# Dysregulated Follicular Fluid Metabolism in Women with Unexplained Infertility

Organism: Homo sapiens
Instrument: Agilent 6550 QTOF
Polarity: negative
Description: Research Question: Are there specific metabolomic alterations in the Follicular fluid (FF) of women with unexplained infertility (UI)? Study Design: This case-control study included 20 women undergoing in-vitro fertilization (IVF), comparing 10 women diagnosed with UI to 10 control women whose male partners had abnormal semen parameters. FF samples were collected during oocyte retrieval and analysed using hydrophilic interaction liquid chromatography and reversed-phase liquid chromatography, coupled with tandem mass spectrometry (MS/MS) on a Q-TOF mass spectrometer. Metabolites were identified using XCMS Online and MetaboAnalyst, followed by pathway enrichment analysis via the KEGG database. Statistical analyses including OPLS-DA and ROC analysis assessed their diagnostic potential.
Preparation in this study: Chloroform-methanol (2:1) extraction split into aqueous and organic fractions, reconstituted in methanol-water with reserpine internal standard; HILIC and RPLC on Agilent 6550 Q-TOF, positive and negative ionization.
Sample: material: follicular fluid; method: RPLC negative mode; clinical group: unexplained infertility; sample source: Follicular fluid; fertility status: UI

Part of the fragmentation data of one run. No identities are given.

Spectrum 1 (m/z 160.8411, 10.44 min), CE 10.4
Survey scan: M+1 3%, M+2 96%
160.8424 100
150.1688 26
118.0211 18

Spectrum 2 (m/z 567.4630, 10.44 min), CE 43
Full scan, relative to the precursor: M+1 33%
567.4659 6
552.4742 8
551.4630 8
533.4534 5
526.4874 7
525.4871 8
525.4558 6
507.4765 5
505.4586 5
316.2567 19
315.2542 61
315.1892 6
313.2365 17
297.2422 28
295.2274 23
272.2309 26
271.2269 100
255.2312 5
255.0073 5
253.2135 17
251.2339 5
251.1898 5
226.2239 22
225.2216 95
223.2064 8
211.1301 5
209.0750 4
202.1133 5
201.1122 22
199.0897 6
197.1914 5
172.1060 5
171.1010 12
167.1024 5
155.1085 7
127.1104 7

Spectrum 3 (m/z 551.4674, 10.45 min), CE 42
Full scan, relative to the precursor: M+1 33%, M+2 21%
551.4712 16
536.4802 5
535.4652 7
534.4619 14
533.4590 28
517.4667 6
515.4466 7
509.4817 5
508.4819 11
507.4797 15
490.4726 6
489.4694 21
481.4223 20
463.4169 17
461.3938 6
435.3843 12
433.3532 7
379.3193 6
376.9855 5
360.3395 4
347.3335 8
330.9793 7
297.2428 16
281.2466 7
280.2351 12
279.2653 13
279.2328 100
279.1776 8
271.2163 13
269.1939 5
253.2196 13
224.0630 10
168.0410 5
167.0344 5
162.0074 6
152.9964 7

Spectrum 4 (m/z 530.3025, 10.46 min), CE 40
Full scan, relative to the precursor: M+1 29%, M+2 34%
469.4398 4
314.9830 2
302.9864 3
256.2356 18
255.2325 100
224.0683 10
168.0421 4
152.9935 5

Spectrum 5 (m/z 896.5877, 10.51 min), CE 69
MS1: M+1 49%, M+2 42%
631.0230 9
564.9822 7
558.9766 8
548.9081 9
522.9777 8
506.4938 14
500.9546 13
481.9716 11
480.9613 7
478.9930 6
464.9772 6
431.9975 6
392.9581 10
384.9871 12
383.9538 6
378.9557 10
329.0199 6
281.2728 8
281.2602 8
280.2662 24
280.2046 6
279.2571 6
255.2452 7
255.2063 6
237.2175 18
235.1134 13
221.0583 8
208.0620 19
179.0531 7
170.9831 6
161.0432 20
143.0036 9
119.0326 21
113.0253 60
113.0070 12
101.0237 100

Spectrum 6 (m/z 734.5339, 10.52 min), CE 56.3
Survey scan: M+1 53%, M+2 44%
685.5250 4
685.4877 3
368.9958 3
213.0012 2
169.0450 4
168.0423 100

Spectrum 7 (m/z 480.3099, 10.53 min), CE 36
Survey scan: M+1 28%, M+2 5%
464.4161 3
463.4141 4
442.9877 2
441.0188 2
420.9814 2
296.9938 3
256.2339 17
255.2318 100
255.1822 4
252.9887 6
232.9836 2
231.0011 2
224.0618 4
183.1721 2
139.0394 11
139.0202 5

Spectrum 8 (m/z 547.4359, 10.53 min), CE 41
533.4571 57
532.4417 13
531.4414 22
515.4446 15
513.4312 26
507.4770 35
505.4594 25
489.4682 14
487.4488 28
447.4188 16
434.3715 13
433.3701 13
405.3738 12
297.2418 39
296.2292 22
295.2273 91
279.2293 27
277.2157 48
272.2311 25
271.2262 100
269.2064 27
267.1956 44
253.2152 26
251.2379 16
251.1993 19
225.2218 74
223.2081 15
197.1866 13
183.1012 15
171.1011 13
169.1233 18
168.0420 24
162.8394 13
141.1263 14
140.0110 14
125.0976 12

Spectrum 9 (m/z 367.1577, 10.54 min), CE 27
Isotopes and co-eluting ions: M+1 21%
367.1567 100
348.9886 7
328.9839 25
324.1072 8
323.3301 8
302.9804 10
300.9865 8
290.9250 7
288.9896 8
266.9981 12
254.9897 8
244.9813 20
243.0178 7
238.0279 8
234.9899 8
232.9897 9
231.9915 8
228.9935 7
222.9958 10
218.9993 12
216.9893 13
215.0121 10
211.1132 9
205.1575 7
202.9919 10
200.9940 7
194.8945 7
194.0009 8
192.9799 14
165.0839 13
165.0137 8
164.9991 12
130.9888 7
128.9928 7
116.9978 8
108.9900 17

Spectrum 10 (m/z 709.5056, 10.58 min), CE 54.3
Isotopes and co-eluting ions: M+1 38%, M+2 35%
659.5141 2
169.0437 2
168.0424 100

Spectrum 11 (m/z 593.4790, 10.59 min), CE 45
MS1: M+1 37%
593.4813 9
578.4913 14
577.4772 15
575.4612 11
559.4752 11
558.4668 4
557.4536 7
551.5048 9
549.4824 5
542.4258 5
515.4769 8
374.9723 6
366.9995 8
326.9890 6
316.2550 10
315.2531 71
314.2374 6
313.2354 22
298.2458 25
298.1885 7
297.2431 100
297.1875 5
295.2264 19
281.2450 20
281.2175 9
280.2338 13
279.2327 48
251.2360 36
207.2074 4
201.1103 15
171.1021 10
164.8357 12
162.8387 8
153.1283 8
141.1270 11
125.0931 7

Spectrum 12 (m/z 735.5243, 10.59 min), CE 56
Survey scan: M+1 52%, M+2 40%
169.0464 7
168.0424 100
